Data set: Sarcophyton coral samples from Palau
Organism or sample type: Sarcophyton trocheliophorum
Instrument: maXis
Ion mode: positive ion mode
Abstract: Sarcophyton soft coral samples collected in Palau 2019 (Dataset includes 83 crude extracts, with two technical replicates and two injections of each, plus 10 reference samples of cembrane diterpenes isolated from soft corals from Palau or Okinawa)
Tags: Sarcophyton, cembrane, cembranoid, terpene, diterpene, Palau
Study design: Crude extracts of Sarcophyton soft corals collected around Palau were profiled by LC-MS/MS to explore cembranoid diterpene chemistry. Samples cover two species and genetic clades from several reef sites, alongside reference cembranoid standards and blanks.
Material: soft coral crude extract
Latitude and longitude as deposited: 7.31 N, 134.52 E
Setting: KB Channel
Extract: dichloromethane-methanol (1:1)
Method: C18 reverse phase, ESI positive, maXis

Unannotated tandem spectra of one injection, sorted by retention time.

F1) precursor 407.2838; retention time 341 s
| m/z | rel. int. |
|---|---|
| 99.013 | 9 |
| 111.015 | 60 |
| 112.018 | 4 |
| 128.044 | 100 |
| 129.047 | 6 |
| 140.081 | 11 |
| 211.075 | 11 |
| 250.128 | 4 |
| 268.177 | 4 |
| 341.170 | 5 |
| 359.181 | 4 |

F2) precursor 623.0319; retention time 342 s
| m/z | rel. int. |
|---|---|
| 289.930 | 5 |
| 331.944 | 8 |
| 351.951 | 6 |
| 393.964 | 16 |
| 413.972 | 9 |
| 415.967 | 10 |
| 455.982 | 14 |
| 457.978 | 5 |
| 475.990 | 16 |
| 477.985 | 30 |
| 540.004 | 81 |
| 541.008 | 10 |
| 558.015 | 26 |
| 623.032 | 100 |

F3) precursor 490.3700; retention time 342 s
| m/z | rel. int. |
|---|---|
| 86.063 | 1 |
| 104.077 | 53 |
| 105.080 | 3 |
| 132.076 | 18 |
| 133.079 | 1 |
| 490.370 | 100 |

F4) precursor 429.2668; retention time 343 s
| m/z | rel. int. |
|---|---|
| 107.056 | 1 |
| 111.015 | 3 |
| 119.058 | 1 |
| 121.075 | 1 |
| 128.044 | 1 |
| 133.001 | 1 |
| 133.075 | 1 |
| 151.014 | 1 |
| 159.095 | 1 |
| 162.066 | 1 |
| 189.145 | 1 |
| 272.110 | 4 |
| 273.115 | 1 |
| 276.142 | 1 |
| 290.160 | 23 |
| 291.164 | 4 |
| 292.168 | 1 |
| 307.192 | 2 |
| 308.193 | 1 |
| 341.170 | 1 |
| 359.246 | 1 |
| 367.216 | 15 |
| 368.220 | 4 |
| 369.227 | 1 |
| 397.240 | 4 |
| 427.207 | 1 |
| 427.232 | 1 |
| 429.267 | 100 |

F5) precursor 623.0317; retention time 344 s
| m/z | rel. int. |
|---|---|
| 289.932 | 4 |
| 331.944 | 8 |
| 351.952 | 7 |
| 353.947 | 4 |
| 393.964 | 16 |
| 413.971 | 11 |
| 415.965 | 8 |
| 455.982 | 14 |
| 457.978 | 4 |
| 475.989 | 15 |
| 477.986 | 28 |
| 540.004 | 76 |
| 541.005 | 9 |
| 558.016 | 21 |
| 623.032 | 100 |

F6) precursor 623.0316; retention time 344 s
| m/z | rel. int. |
|---|---|
| 289.931 | 6 |
| 291.925 | 4 |
| 331.943 | 10 |
| 351.951 | 6 |
| 393.964 | 18 |
| 395.959 | 4 |
| 413.970 | 12 |
| 415.965 | 12 |
| 455.983 | 16 |
| 457.978 | 6 |
| 475.990 | 18 |
| 477.986 | 32 |
| 478.983 | 4 |
| 540.004 | 81 |
| 541.008 | 10 |
| 558.016 | 28 |
| 623.032 | 100 |

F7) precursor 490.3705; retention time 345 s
| m/z | rel. int. |
|---|---|
| 72.993 | 2 |
| 86.064 | 2 |
| 104.077 | 60 |
| 105.081 | 6 |
| 131.057 | 1 |
| 132.076 | 22 |
| 133.078 | 2 |
| 252.128 | 2 |
| 313.262 | 4 |
| 341.169 | 2 |
| 432.251 | 8 |
| 433.258 | 2 |
| 488.267 | 1 |
| 490.370 | 100 |

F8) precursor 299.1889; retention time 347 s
| m/z | rel. int. |
|---|---|
| 91.022 | 45 |
| 93.038 | 38 |
| 105.041 | 53 |
| 107.056 | 48 |
| 117.042 | 26 |
| 119.058 | 65 |
| 121.073 | 33 |
| 131.058 | 45 |
| 133.075 | 38 |
| 143.061 | 30 |
| 145.077 | 84 |
| 147.056 | 33 |
| 147.093 | 37 |
| 149.071 | 43 |
| 155.062 | 27 |
| 157.078 | 36 |
| 159.057 | 28 |
| 159.094 | 47 |
| 161.072 | 27 |
| 163.089 | 36 |
| 169.079 | 25 |
| 171.095 | 44 |
| 173.074 | 33 |
| 173.109 | 21 |
| 175.091 | 100 |
| 183.096 | 28 |
| 185.112 | 33 |
| 189.108 | 25 |

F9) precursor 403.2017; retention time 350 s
| m/z | rel. int. |
|---|---|
| 84.995 | 7 |
| 107.055 | 13 |
| 109.073 | 7 |
| 121.072 | 7 |
| 131.059 | 10 |
| 145.077 | 10 |
| 147.095 | 11 |
| 149.069 | 7 |
| 151.048 | 7 |
| 159.093 | 14 |
| 185.112 | 7 |
| 193.101 | 7 |
| 233.061 | 11 |
| 251.108 | 10 |
| 283.249 | 27 |
| 329.161 | 23 |
| 341.166 | 10 |
| 341.199 | 7 |
| 343.177 | 7 |
| 349.194 | 7 |
| 359.179 | 10 |
| 371.175 | 100 |
| 372.180 | 19 |
| 387.204 | 17 |
| 388.212 | 7 |
| 401.225 | 14 |
| 401.344 | 7 |
| 403.199 | 46 |

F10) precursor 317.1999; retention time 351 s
| m/z | rel. int. |
|---|---|
| 81.036 | 32 |
| 91.022 | 41 |
| 93.038 | 53 |
| 105.040 | 86 |
| 107.056 | 62 |
| 109.035 | 32 |
| 117.042 | 32 |
| 119.057 | 100 |
| 121.074 | 34 |
| 129.042 | 29 |
| 131.058 | 73 |
| 133.075 | 85 |
| 135.055 | 44 |
| 135.092 | 29 |
| 143.061 | 82 |
| 145.077 | 87 |
| 147.056 | 39 |
| 147.092 | 40 |
| 149.071 | 29 |
| 157.077 | 57 |
| 159.094 | 72 |
| 161.074 | 77 |
| 171.095 | 49 |
| 173.111 | 36 |
| 175.090 | 35 |
| 177.070 | 31 |
| 183.096 | 52 |
| 185.111 | 37 |

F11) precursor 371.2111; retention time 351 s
| m/z | rel. int. |
|---|---|
| 91.021 | 3 |
| 93.040 | 3 |
| 95.051 | 3 |
| 101.028 | 3 |
| 107.056 | 5 |
| 109.038 | 2 |
| 119.058 | 4 |
| 124.994 | 31 |
| 129.043 | 5 |
| 131.059 | 4 |
| 133.077 | 6 |
| 135.053 | 6 |
| 143.059 | 4 |
| 145.039 | 3 |
| 157.079 | 3 |
| 159.098 | 5 |
| 161.076 | 4 |
| 178.098 | 5 |
| 185.111 | 3 |
| 269.175 | 10 |
| 269.923 | 3 |
| 311.195 | 3 |
| 313.138 | 3 |
| 324.321 | 3 |
| 329.237 | 7 |
| 352.257 | 3 |
| 369.195 | 20 |
| 371.211 | 100 |

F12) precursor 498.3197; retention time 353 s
| m/z | rel. int. |
|---|---|
| 152.045 | 6 |
| 236.146 | 2 |
| 358.300 | 3 |
| 374.295 | 38 |
| 375.299 | 9 |
| 376.310 | 2 |
| 423.273 | 2 |
| 434.319 | 26 |
| 435.322 | 8 |
| 438.296 | 100 |
| 439.300 | 25 |
| 440.295 | 7 |
| 498.319 | 69 |

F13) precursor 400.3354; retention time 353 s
| m/z | rel. int. |
|---|---|
| 81.037 | 2 |
| 84.996 | 100 |
| 85.999 | 7 |
| 95.054 | 5 |
| 107.057 | 3 |
| 109.073 | 4 |
| 121.074 | 2 |
| 123.090 | 2 |
| 131.059 | 2 |
| 133.075 | 2 |
| 144.077 | 17 |
| 145.078 | 4 |
| 157.077 | 4 |
| 159.093 | 2 |
| 171.096 | 2 |
| 211.128 | 2 |
| 239.220 | 9 |
| 257.232 | 3 |
| 341.260 | 19 |
| 342.260 | 3 |
| 365.312 | 4 |
| 383.322 | 4 |
| 400.335 | 92 |

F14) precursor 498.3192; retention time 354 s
| m/z | rel. int. |
|---|---|
| 104.078 | 4 |
| 105.079 | 2 |
| 124.973 | 3 |
| 152.043 | 6 |
| 166.061 | 2 |
| 184.052 | 4 |
| 236.147 | 2 |
| 358.303 | 4 |
| 359.303 | 2 |
| 374.294 | 41 |
| 375.300 | 10 |
| 423.271 | 3 |
| 434.319 | 29 |
| 435.323 | 6 |
| 438.296 | 100 |
| 439.298 | 28 |
| 440.289 | 6 |
| 441.301 | 2 |
| 495.361 | 5 |
| 496.348 | 2 |
| 498.318 | 61 |

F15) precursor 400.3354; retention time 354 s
| m/z | rel. int. |
|---|---|
| 84.996 | 100 |
| 86.000 | 5 |
| 95.054 | 6 |
| 109.073 | 5 |
| 121.038 | 3 |
| 129.042 | 4 |
| 135.088 | 4 |
| 144.077 | 13 |
| 145.077 | 9 |
| 175.090 | 3 |
| 180.994 | 3 |
| 183.012 | 3 |
| 191.083 | 3 |
| 203.126 | 3 |
| 239.221 | 8 |
| 287.084 | 3 |
| 334.258 | 4 |
| 339.164 | 4 |
| 339.185 | 4 |
| 341.169 | 4 |
| 341.198 | 5 |
| 341.258 | 24 |
| 342.261 | 4 |
| 358.230 | 7 |
| 359.173 | 3 |
| 359.235 | 5 |
| 398.260 | 18 |
| 400.335 | 76 |

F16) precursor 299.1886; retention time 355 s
| m/z | rel. int. |
|---|---|
| 91.022 | 21 |
| 93.039 | 26 |
| 105.041 | 48 |
| 107.057 | 33 |
| 109.035 | 25 |
| 117.042 | 22 |
| 119.058 | 77 |
| 121.075 | 31 |
| 131.060 | 49 |
| 133.075 | 41 |
| 135.055 | 32 |
| 142.052 | 21 |
| 143.061 | 46 |
| 145.077 | 72 |
| 147.055 | 27 |
| 147.092 | 27 |
| 149.071 | 34 |
| 157.077 | 58 |
| 159.093 | 64 |
| 161.073 | 30 |
| 161.109 | 24 |
| 163.090 | 41 |
| 169.078 | 30 |
| 171.095 | 37 |
| 173.112 | 29 |
| 175.090 | 100 |
| 185.111 | 29 |
| 189.107 | 43 |

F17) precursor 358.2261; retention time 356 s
| m/z | rel. int. |
|---|---|
| 105.040 | 7 |
| 107.055 | 6 |
| 119.057 | 5 |
| 121.074 | 4 |
| 123.053 | 4 |
| 131.059 | 4 |
| 133.075 | 5 |
| 135.052 | 6 |
| 143.059 | 5 |
| 147.057 | 4 |
| 147.093 | 6 |
| 149.072 | 7 |
| 157.077 | 4 |
| 159.056 | 5 |
| 159.090 | 4 |
| 161.073 | 5 |
| 164.044 | 5 |
| 173.074 | 6 |
| 173.110 | 5 |
| 175.092 | 5 |
| 183.095 | 5 |
| 185.111 | 5 |
| 187.091 | 6 |
| 197.115 | 6 |
| 213.106 | 4 |
| 241.145 | 4 |
| 281.179 | 4 |
| 358.226 | 100 |

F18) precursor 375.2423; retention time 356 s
| m/z | rel. int. |
|---|---|
| 98.945 | 8 |
| 105.040 | 21 |
| 107.053 | 8 |
| 121.071 | 19 |
| 129.042 | 9 |
| 134.001 | 12 |
| 145.078 | 9 |
| 149.107 | 8 |
| 155.063 | 9 |
| 157.077 | 19 |
| 171.094 | 9 |
| 173.112 | 12 |
| 175.090 | 11 |
| 185.074 | 8 |
| 193.070 | 8 |
| 199.129 | 11 |
| 213.029 | 10 |
| 229.071 | 9 |
| 269.173 | 8 |
| 294.268 | 53 |
| 306.059 | 23 |
| 312.276 | 9 |
| 313.165 | 8 |
| 319.148 | 11 |
| 332.212 | 8 |
| 373.190 | 28 |
| 373.228 | 33 |
| 375.244 | 100 |

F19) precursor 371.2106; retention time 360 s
| m/z | rel. int. |
|---|---|
| 81.036 | 9 |
| 93.040 | 11 |
| 105.040 | 27 |
| 107.055 | 13 |
| 124.057 | 9 |
| 131.058 | 8 |
| 133.077 | 13 |
| 142.053 | 8 |
| 146.081 | 8 |
| 157.078 | 14 |
| 159.093 | 14 |
| 166.101 | 9 |
| 170.084 | 7 |
| 175.096 | 7 |
| 180.115 | 9 |
| 184.055 | 10 |
| 206.131 | 9 |
| 215.087 | 9 |
| 241.031 | 8 |
| 283.245 | 11 |
| 296.319 | 29 |
| 299.154 | 9 |
| 311.129 | 9 |
| 326.332 | 23 |
| 327.326 | 10 |
| 353.200 | 8 |
| 369.194 | 100 |
| 371.210 | 44 |

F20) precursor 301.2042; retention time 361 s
| m/z | rel. int. |
|---|---|
| 79.021 | 29 |
| 91.022 | 38 |
| 93.038 | 62 |
| 95.054 | 42 |
| 105.040 | 82 |
| 107.056 | 74 |
| 109.036 | 37 |
| 119.058 | 82 |
| 121.074 | 44 |
| 131.059 | 57 |
| 133.075 | 78 |
| 135.054 | 34 |
| 143.061 | 59 |
| 145.077 | 81 |
| 147.057 | 29 |
| 147.093 | 50 |
| 149.073 | 46 |
| 157.078 | 67 |
| 159.094 | 84 |
| 161.073 | 36 |
| 161.110 | 39 |
| 163.089 | 40 |
| 169.078 | 34 |
| 171.094 | 41 |
| 173.111 | 34 |
| 175.090 | 100 |
| 183.095 | 28 |
| 185.112 | 34 |

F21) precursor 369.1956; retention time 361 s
| m/z | rel. int. |
|---|---|
| 84.049 | 7 |
| 95.054 | 17 |
| 105.041 | 14 |
| 107.056 | 7 |
| 109.035 | 12 |
| 109.071 | 7 |
| 119.058 | 15 |
| 124.060 | 7 |
| 131.058 | 6 |
| 133.073 | 15 |
| 145.075 | 12 |
| 147.055 | 7 |
| 157.078 | 10 |
| 171.016 | 8 |
| 175.088 | 7 |
| 183.094 | 10 |
| 289.135 | 10 |
| 291.130 | 7 |
| 296.318 | 22 |
| 297.978 | 7 |
| 299.154 | 7 |
| 307.146 | 9 |
| 323.159 | 7 |
| 325.127 | 7 |
| 326.330 | 21 |
| 327.156 | 7 |
| 367.203 | 6 |
| 369.196 | 100 |

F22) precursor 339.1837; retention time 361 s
| m/z | rel. int. |
|---|---|
| 95.057 | 27 |
| 98.031 | 49 |
| 107.056 | 17 |
| 109.035 | 15 |
| 116.043 | 49 |
| 119.055 | 16 |
| 121.072 | 24 |
| 131.057 | 29 |
| 135.054 | 21 |
| 143.060 | 16 |
| 145.044 | 17 |
| 145.078 | 16 |
| 149.068 | 15 |
| 149.109 | 19 |
| 151.092 | 15 |
| 159.057 | 20 |
| 159.093 | 30 |
| 161.074 | 16 |
| 171.096 | 15 |
| 185.116 | 20 |
| 197.110 | 15 |
| 211.128 | 17 |
| 213.109 | 15 |
| 227.164 | 15 |
| 264.255 | 32 |
| 296.247 | 17 |
| 337.153 | 17 |
| 339.184 | 100 |

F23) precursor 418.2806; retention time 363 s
| m/z | rel. int. |
|---|---|
| 105.038 | 3 |
| 107.057 | 5 |
| 109.020 | 3 |
| 124.049 | 4 |
| 131.057 | 3 |
| 133.072 | 4 |
| 135.054 | 3 |
| 136.049 | 7 |
| 150.065 | 15 |
| 151.073 | 2 |
| 159.094 | 3 |
| 171.013 | 3 |
| 173.074 | 3 |
| 180.118 | 4 |
| 197.116 | 3 |
| 198.041 | 3 |
| 212.054 | 6 |
| 218.135 | 43 |
| 219.141 | 16 |
| 232.152 | 3 |
| 266.104 | 4 |
| 281.133 | 3 |
| 286.201 | 14 |
| 354.268 | 100 |
| 355.270 | 20 |
| 356.276 | 3 |
| 357.164 | 3 |
| 403.244 | 9 |

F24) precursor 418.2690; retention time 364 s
| m/z | rel. int. |
|---|---|
| 105.040 | 1 |
| 124.050 | 1 |
| 136.047 | 4 |
| 150.065 | 8 |
| 151.070 | 1 |
| 157.078 | 1 |
| 171.011 | 1 |
| 190.102 | 1 |
| 198.038 | 2 |
| 212.054 | 1 |
| 218.133 | 28 |
| 219.139 | 7 |
| 266.105 | 1 |
| 281.126 | 1 |
| 286.201 | 4 |
| 354.267 | 50 |
| 355.271 | 9 |
| 356.275 | 1 |
| 403.243 | 5 |
| 404.245 | 1 |
| 418.268 | 100 |

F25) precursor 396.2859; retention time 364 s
| m/z | rel. int. |
|---|---|
| 81.036 | 5 |
| 93.039 | 4 |
| 95.054 | 13 |
| 97.032 | 6 |
| 105.039 | 6 |
| 108.019 | 57 |
| 109.072 | 17 |
| 121.075 | 7 |
| 123.090 | 28 |
| 124.091 | 5 |
| 131.059 | 5 |
| 132.065 | 4 |
| 133.074 | 6 |
| 137.108 | 7 |
| 145.078 | 4 |
| 159.093 | 5 |
| 177.144 | 5 |
| 182.131 | 5 |
| 196.151 | 30 |
| 197.150 | 5 |
| 208.151 | 21 |
| 250.199 | 5 |
| 264.219 | 16 |
| 265.225 | 5 |
| 276.221 | 5 |
| 327.216 | 5 |
| 332.285 | 100 |
| 333.285 | 20 |

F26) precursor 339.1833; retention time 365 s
| m/z | rel. int. |
|---|---|
| 91.022 | 17 |
| 97.030 | 17 |
| 105.039 | 56 |
| 107.056 | 28 |
| 110.034 | 29 |
| 117.041 | 17 |
| 133.074 | 32 |
| 139.087 | 20 |
| 145.078 | 42 |
| 147.058 | 36 |
| 149.076 | 20 |
| 157.078 | 29 |
| 161.108 | 17 |
| 175.090 | 38 |
| 179.069 | 19 |
| 179.119 | 17 |
| 189.080 | 20 |
| 197.114 | 17 |
| 201.026 | 22 |
| 203.123 | 22 |
| 211.080 | 19 |
| 213.111 | 21 |
| 215.095 | 17 |
| 228.142 | 20 |
| 276.936 | 18 |
| 296.320 | 29 |
| 311.178 | 28 |
| 339.184 | 100 |

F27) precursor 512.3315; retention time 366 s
| m/z | rel. int. |
|---|---|
| 71.050 | 8 |
| 75.009 | 20 |
| 83.053 | 3 |
| 85.068 | 16 |
| 86.072 | 3 |
| 88.007 | 44 |
| 89.010 | 3 |
| 98.953 | 100 |
| 99.085 | 5 |
| 106.021 | 28 |
| 111.089 | 3 |
| 113.103 | 6 |
| 116.965 | 4 |
| 121.971 | 4 |
| 141.138 | 5 |
| 154.987 | 74 |
| 155.155 | 2 |
| 167.983 | 5 |
| 169.172 | 5 |
| 172.999 | 48 |
| 183.192 | 3 |
| 185.996 | 17 |
| 327.315 | 40 |
| 328.319 | 7 |
| 402.254 | 17 |
| 407.286 | 11 |
| 425.297 | 29 |
| 426.299 | 6 |

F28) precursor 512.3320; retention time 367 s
| m/z | rel. int. |
|---|---|
| 71.051 | 9 |
| 75.010 | 15 |
| 85.069 | 18 |
| 88.007 | 40 |
| 98.954 | 100 |
| 99.085 | 3 |
| 106.020 | 23 |
| 116.966 | 4 |
| 127.121 | 5 |
| 141.138 | 3 |
| 154.987 | 70 |
| 172.999 | 36 |
| 185.996 | 16 |
| 292.285 | 4 |
| 306.302 | 11 |
| 324.316 | 12 |
| 325.315 | 3 |
| 327.315 | 29 |
| 328.320 | 8 |
| 338.297 | 13 |
| 339.298 | 5 |
| 402.255 | 28 |
| 403.258 | 6 |
| 404.281 | 4 |
| 407.285 | 10 |
| 425.296 | 22 |
| 426.300 | 5 |
| 478.326 | 10 |

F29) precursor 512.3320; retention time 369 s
| m/z | rel. int. |
|---|---|
| 75.010 | 23 |
| 85.070 | 13 |
| 88.007 | 62 |
| 98.954 | 100 |
| 99.087 | 13 |
| 106.022 | 45 |
| 113.103 | 18 |
| 154.988 | 99 |
| 172.999 | 56 |
| 185.996 | 14 |
| 306.301 | 20 |
| 324.317 | 20 |
| 327.317 | 38 |
| 338.294 | 25 |
| 402.254 | 13 |
| 407.286 | 15 |
| 425.293 | 26 |
| 460.323 | 12 |
| 470.347 | 23 |
| 470.854 | 12 |
| 473.354 | 15 |
| 478.329 | 24 |
| 479.352 | 39 |
| 479.860 | 25 |
| 481.317 | 13 |
| 489.324 | 15 |
| 509.324 | 17 |
| 512.330 | 12 |

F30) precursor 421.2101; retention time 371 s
| m/z | rel. int. |
|---|---|
| 83.016 | 21 |
| 111.994 | 6 |
| 133.074 | 3 |
| 140.082 | 100 |
| 141.085 | 7 |
| 154.044 | 15 |
| 155.047 | 3 |
| 159.089 | 2 |
| 166.100 | 5 |
| 177.071 | 3 |
| 180.117 | 2 |
| 200.056 | 5 |
| 213.113 | 3 |
| 222.130 | 24 |
| 384.243 | 3 |
| 385.250 | 2 |
| 419.269 | 4 |
| 421.210 | 2 |

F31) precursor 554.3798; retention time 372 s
| m/z | rel. int. |
|---|---|
| 86.064 | 8 |
| 104.077 | 43 |
| 105.079 | 2 |
| 124.972 | 21 |
| 166.040 | 3 |
| 181.005 | 27 |
| 184.053 | 24 |
| 185.056 | 2 |
| 224.090 | 5 |
| 240.083 | 42 |
| 241.088 | 4 |
| 258.096 | 100 |
| 259.101 | 11 |
| 286.093 | 4 |
| 326.125 | 2 |
| 520.374 | 40 |
| 521.374 | 15 |
| 522.377 | 3 |
| 551.351 | 3 |

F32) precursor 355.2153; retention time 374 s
| m/z | rel. int. |
|---|---|
| 91.022 | 1 |
| 95.054 | 1 |
| 109.035 | 2 |
| 109.072 | 2 |
| 117.040 | 2 |
| 121.075 | 2 |
| 123.054 | 1 |
| 129.042 | 1 |
| 135.054 | 1 |
| 143.058 | 2 |
| 145.079 | 1 |
| 147.056 | 1 |
| 147.096 | 2 |
| 149.073 | 1 |
| 157.079 | 2 |
| 159.098 | 2 |
| 163.093 | 1 |
| 171.097 | 2 |
| 173.110 | 2 |
| 175.090 | 1 |
| 185.112 | 2 |
| 225.144 | 1 |
| 337.170 | 1 |
| 339.185 | 2 |
| 353.161 | 1 |
| 353.201 | 7 |
| 353.267 | 1 |
| 355.216 | 100 |

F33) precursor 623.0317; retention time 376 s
| m/z | rel. int. |
|---|---|
| 289.931 | 4 |
| 291.925 | 3 |
| 331.945 | 10 |
| 351.951 | 7 |
| 393.964 | 15 |
| 413.971 | 12 |
| 415.967 | 9 |
| 455.983 | 13 |
| 457.977 | 5 |
| 475.990 | 17 |
| 477.986 | 29 |
| 478.983 | 4 |
| 540.005 | 76 |
| 541.006 | 9 |
| 558.016 | 25 |
| 623.032 | 100 |

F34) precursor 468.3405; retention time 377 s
| m/z | rel. int. |
|---|---|
| 98.953 | 5 |
| 154.986 | 7 |
| 294.304 | 100 |
| 295.307 | 20 |
| 312.315 | 24 |
| 313.318 | 6 |
| 392.285 | 6 |
| 448.313 | 5 |
| 466.324 | 8 |

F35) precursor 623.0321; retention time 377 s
| m/z | rel. int. |
|---|---|
| 269.923 | 3 |
| 289.931 | 4 |
| 291.927 | 3 |
| 331.944 | 8 |
| 351.951 | 6 |
| 393.964 | 14 |
| 413.972 | 11 |
| 415.966 | 10 |
| 455.983 | 13 |
| 457.979 | 5 |
| 475.990 | 14 |
| 477.986 | 26 |
| 540.004 | 76 |
| 541.008 | 9 |
| 558.016 | 24 |
| 623.032 | 100 |

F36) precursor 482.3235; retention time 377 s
| m/z | rel. int. |
|---|---|
| 136.048 | 8 |
| 150.066 | 3 |
| 168.046 | 4 |
| 206.132 | 4 |
| 220.151 | 5 |
| 336.317 | 11 |
| 337.320 | 21 |
| 338.323 | 4 |
| 354.328 | 35 |
| 355.332 | 70 |
| 356.333 | 16 |
| 358.300 | 39 |
| 359.304 | 9 |
| 360.311 | 3 |
| 407.277 | 2 |
| 418.323 | 28 |
| 419.326 | 8 |
| 422.300 | 100 |
| 423.304 | 28 |
| 424.304 | 6 |
| 482.324 | 75 |

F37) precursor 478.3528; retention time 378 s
| m/z | rel. int. |
|---|---|
| 168.046 | 9 |
| 336.317 | 31 |
| 337.320 | 7 |
| 354.328 | 100 |
| 355.331 | 26 |
| 356.335 | 3 |
| 358.298 | 2 |
| 422.301 | 6 |

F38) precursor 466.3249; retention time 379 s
| m/z | rel. int. |
|---|---|
| 84.049 | 2 |
| 98.954 | 2 |
| 154.987 | 6 |
| 294.303 | 100 |
| 295.307 | 24 |
| 296.310 | 2 |
| 312.315 | 25 |
| 313.318 | 7 |
| 392.286 | 6 |
| 448.313 | 5 |
| 466.324 | 9 |

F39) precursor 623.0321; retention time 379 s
| m/z | rel. int. |
|---|---|
| 269.922 | 4 |
| 289.931 | 5 |
| 290.915 | 4 |
| 331.944 | 10 |
| 351.949 | 6 |
| 353.948 | 4 |
| 393.964 | 18 |
| 413.971 | 12 |
| 415.966 | 10 |
| 455.983 | 15 |
| 457.979 | 6 |
| 475.990 | 17 |
| 477.986 | 34 |
| 540.004 | 86 |
| 541.007 | 9 |
| 558.015 | 29 |
| 623.032 | 100 |

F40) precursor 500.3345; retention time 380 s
| m/z | rel. int. |
|---|---|
| 104.076 | 2 |
| 105.041 | 2 |
| 125.015 | 2 |
| 133.075 | 2 |
| 140.044 | 2 |
| 145.079 | 2 |
| 146.982 | 3 |
| 152.045 | 10 |
| 153.046 | 2 |
| 159.095 | 2 |
| 161.073 | 2 |
| 161.111 | 2 |
| 181.079 | 2 |
| 211.127 | 2 |
| 303.171 | 2 |
| 360.319 | 5 |
| 376.311 | 46 |
| 377.181 | 2 |
| 377.312 | 14 |
| 378.327 | 2 |
| 425.287 | 23 |
| 426.291 | 14 |
| 427.286 | 3 |
| 428.295 | 2 |
| 497.351 | 5 |
| 498.308 | 3 |
| 498.349 | 3 |
| 500.335 | 100 |

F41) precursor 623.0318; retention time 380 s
| m/z | rel. int. |
|---|---|
| 289.930 | 5 |
| 325.204 | 16 |
| 331.943 | 10 |
| 351.951 | 7 |
| 353.947 | 4 |
| 393.963 | 17 |
| 413.970 | 11 |
| 415.966 | 12 |
| 455.982 | 15 |
| 457.980 | 6 |
| 475.990 | 17 |
| 477.984 | 30 |
| 478.984 | 4 |
| 540.004 | 83 |
| 541.007 | 11 |
| 558.015 | 26 |
| 623.032 | 100 |

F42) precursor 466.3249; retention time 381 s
| m/z | rel. int. |
|---|---|
| 154.987 | 4 |
| 288.180 | 2 |
| 294.303 | 100 |
| 295.306 | 20 |
| 296.308 | 3 |
| 312.314 | 24 |
| 313.319 | 5 |
| 392.287 | 9 |
| 448.315 | 5 |
| 449.318 | 2 |
| 463.237 | 13 |
| 464.231 | 27 |
| 466.323 | 7 |

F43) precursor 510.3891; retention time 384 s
| m/z | rel. int. |
|---|---|
| 86.064 | 12 |
| 102.061 | 2 |
| 104.077 | 100 |
| 105.080 | 7 |
| 124.973 | 22 |
| 166.041 | 4 |
| 184.052 | 85 |
| 185.056 | 6 |
| 510.389 | 67 |

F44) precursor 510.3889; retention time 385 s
| m/z | rel. int. |
|---|---|
| 86.064 | 13 |
| 104.077 | 100 |
| 105.080 | 5 |
| 124.972 | 23 |
| 166.042 | 2 |
| 184.053 | 76 |
| 185.057 | 4 |
| 508.373 | 3 |
| 510.388 | 59 |

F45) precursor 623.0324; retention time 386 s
| m/z | rel. int. |
|---|---|
| 289.929 | 5 |
| 323.188 | 4 |
| 325.203 | 79 |
| 326.207 | 7 |
| 331.944 | 7 |
| 351.952 | 6 |
| 353.946 | 4 |
| 373.956 | 3 |
| 393.964 | 14 |
| 413.971 | 10 |
| 415.966 | 9 |
| 455.982 | 14 |
| 457.979 | 5 |
| 475.990 | 16 |
| 477.986 | 26 |
| 540.004 | 73 |
| 541.006 | 9 |
| 558.015 | 27 |
| 623.032 | 100 |

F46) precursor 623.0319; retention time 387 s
| m/z | rel. int. |
|---|---|
| 289.931 | 3 |
| 323.188 | 67 |
| 324.192 | 12 |
| 325.204 | 100 |
| 326.207 | 12 |
| 331.943 | 5 |
| 333.940 | 2 |
| 341.200 | 13 |
| 342.203 | 3 |
| 343.214 | 4 |
| 351.950 | 3 |
| 393.963 | 10 |
| 413.971 | 7 |
| 415.967 | 7 |
| 455.984 | 8 |
| 457.978 | 3 |
| 475.990 | 11 |
| 477.986 | 18 |
| 478.984 | 2 |
| 540.005 | 49 |
| 541.009 | 6 |
| 558.016 | 14 |
| 623.032 | 62 |

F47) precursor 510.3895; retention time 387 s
| m/z | rel. int. |
|---|---|
| 85.067 | 2 |
| 86.064 | 14 |
| 98.948 | 2 |
| 104.077 | 100 |
| 105.080 | 7 |
| 124.973 | 22 |
| 131.060 | 2 |
| 161.111 | 2 |
| 166.041 | 6 |
| 184.053 | 88 |
| 185.057 | 4 |
| 215.126 | 3 |
| 226.087 | 3 |
| 227.162 | 2 |
| 240.084 | 3 |
| 341.178 | 2 |
| 357.163 | 3 |
| 492.381 | 2 |
| 507.309 | 4 |
| 508.371 | 7 |
| 510.389 | 72 |

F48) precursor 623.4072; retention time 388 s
| m/z | rel. int. |
|---|---|
| 323.188 | 100 |
| 324.191 | 22 |
| 325.202 | 18 |
| 326.207 | 3 |
| 341.199 | 19 |
| 342.203 | 5 |
| 475.991 | 2 |
| 477.986 | 3 |
| 540.004 | 9 |
| 558.015 | 3 |

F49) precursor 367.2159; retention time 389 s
| m/z | rel. int. |
|---|---|
| 81.037 | 4 |
| 93.039 | 3 |
| 95.017 | 5 |
| 95.055 | 5 |
| 105.041 | 5 |
| 107.058 | 4 |
| 109.037 | 5 |
| 119.057 | 8 |
| 121.074 | 6 |
| 131.058 | 3 |
| 133.075 | 6 |
| 145.077 | 10 |
| 155.062 | 4 |
| 157.077 | 4 |
| 159.093 | 6 |
| 163.089 | 4 |
| 183.093 | 3 |
| 215.124 | 8 |
| 307.106 | 3 |
| 307.191 | 7 |
| 309.122 | 5 |
| 323.186 | 42 |
| 324.191 | 100 |
| 325.200 | 36 |
| 326.204 | 6 |
| 341.200 | 10 |
| 342.203 | 21 |
| 367.216 | 65 |

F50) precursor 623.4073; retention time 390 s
| m/z | rel. int. |
|---|---|
| 269.923 | 2 |
| 289.931 | 3 |
| 291.927 | 2 |
| 323.188 | 100 |
| 324.191 | 22 |
| 325.203 | 33 |
| 326.206 | 6 |
| 331.943 | 5 |
| 341.199 | 20 |
| 342.203 | 3 |
| 351.951 | 4 |
| 353.945 | 3 |
| 393.963 | 10 |
| 413.970 | 6 |
| 415.966 | 6 |
| 455.982 | 9 |
| 457.981 | 3 |
| 475.989 | 10 |
| 477.985 | 19 |
| 478.981 | 2 |
| 540.004 | 47 |
| 541.007 | 6 |
| 558.015 | 15 |

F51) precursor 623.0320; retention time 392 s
| m/z | rel. int. |
|---|---|
| 289.931 | 5 |
| 323.187 | 4 |
| 325.203 | 7 |
| 331.944 | 9 |
| 351.949 | 6 |
| 353.946 | 4 |
| 393.964 | 15 |
| 413.969 | 10 |
| 415.967 | 11 |
| 455.982 | 14 |
| 457.976 | 5 |
| 475.990 | 16 |
| 477.986 | 28 |
| 478.987 | 4 |
| 540.004 | 78 |
| 541.006 | 9 |
| 558.016 | 25 |
| 623.032 | 100 |
